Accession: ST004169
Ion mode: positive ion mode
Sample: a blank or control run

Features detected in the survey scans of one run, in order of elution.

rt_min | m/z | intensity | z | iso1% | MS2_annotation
8.23 | 89.035 | 3.2e5 | - | - |
8.23 | 88.051 | 2.7e5 | - | - |
8.23 | 117.066 | 2.0e5 | - | - |
8.23 | 135.076 | 1.4e5 | - | - |
8.30 | 130.159 | 2.0e5 | - | - |
8.36 | 124.087 | 2.3e5 | - | - |
8.40 | 83.061 | 2.6e6 | - | - |
8.40 | 89.035 | 2.9e5 | 1 | 4 |
8.46 | 141.113 | 2.0e5 | - | - |
8.60 | 114.092 | 5.1e5 | - | - |
8.63 | 88.076 | 6.5e5 | - | - |
8.63 | 112.087 | 4.4e5 | - | - |
8.63 | 89.035 | 2.7e5 | - | - |
8.63 | 104.071 | 2.3e5 | - | - |
8.63 | 88.113 | 2.1e5 | - | - |
8.63 | 101.071 | 1.8e5 | - | - | C4H9N2O+
8.66 | 83.061 | 2.3e6 | - | - |
8.69 | 122.097 | 3.3e5 | - | - |
8.76 | 95.061 | 4.9e5 | - | - | C5H7N2+
8.76 | 74.097 | 4.6e5 | - | - |
8.76 | 89.035 | 2.4e5 | - | - |
8.76 | 104.071 | 2.3e5 | - | - |
8.83 | 89.035 | 2.3e5 | - | - |
8.90 | 95.061 | 5.1e5 | - | - | C5H7N2+
8.93 | 124.087 | 2.1e5 | - | - |
9.04 | 122.097 | 3.6e5 | - | - |
9.04 | 117.066 | 1.9e5 | - | - |
9.07 | 113.108 | 2.5e5 | - | - |
9.07 | 88.113 | 1.8e5 | - | - |
9.11 | 83.061 | 2.6e6 | 1 | 6 |
9.14 | 123.040 | 1.6e5 | 1 | 13 |
9.17 | 104.071 | 2.4e5 | - | - |
9.21 | 130.159 | 1.9e5 | - | - |
9.21 | 101.071 | 1.6e5 | - | - | C4H9N2O+
9.24 | 112.087 | 4.2e5 | - | - |
9.27 | 90.092 | 6.8e5 | - | - |
9.31 | 88.051 | 2.2e5 | - | - |
9.31 | 141.113 | 2.1e5 | - | - |
9.38 | 117.066 | 2.0e5 | - | - |
9.41 | 114.092 | 5.5e5 | - | - |
